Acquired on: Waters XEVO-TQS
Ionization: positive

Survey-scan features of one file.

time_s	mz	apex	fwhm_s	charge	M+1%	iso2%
654	180.535	1.3e6	28	-	-	-
654	359.722	9.3e5	41	-	-	-
654	150.060	7.8e5	32	-	-	-
657	361.450	1.1e6	41	-	-	-
657	333.859	8.7e5	47	-	-	-
657	179.254	7.4e5	70	-	-	-
657	422.136	7.1e5	41	-	-	-
657	149.804	7.0e5	54	-	-	-
660	305.244	1.4e6	25	-	-	-
660	150.125	1.3e6	19	-	-	-
660	458.879	9.4e5	25	-	-	-
660	162.161	8.1e5	22	-	-	-
660	788.206	7.2e5	28	-	-	-
663	150.253	1.6e6	25	-	-	-
663	181.367	1.5e6	38	-	-	-
663	333.731	1.2e6	237	-	-	-
663	124.003	1.1e6	32	-	-	-
663	422.008	7.5e5	32	-	-	-
663	520.394	7.4e5	28	-	-	-
667	161.969	9.5e5	79	-	-	-
667	366.955	6.1e5	28	-	-	-
667	119.073	4.8e5	25	-	-	-
670	123.875	1.1e6	25	-	-	-
670	422.200	6.8e5	25	-	-	-
670	432.250	5.4e5	51	-	-	-
673	508.168	9.3e5	22	-	-	-
673	508.232	7.8e5	22	-	-	-
673	394.738	6.8e5	19	-	-	-
676	361.514	8.6e5	28	-	-	-
676	361.322	6.7e5	35	-	-	-
676	427.769	5.4e5	22	-	-	-
679	394.930	8.9e5	63	-	-	-
679	123.939	7.6e5	38	-	-	-
679	161.520	5.4e5	22	-	-	-
682	178.742	9.2e5	25	-	-	-
682	427.961	8.5e5	19	-	-	-
682	161.777	8.4e5	54	-	-	-
686	304.796	7.5e5	66	-	-	-
689	304.732	1.3e6	47	-	-	-
689	279.317	1.1e6	76	-	-	-
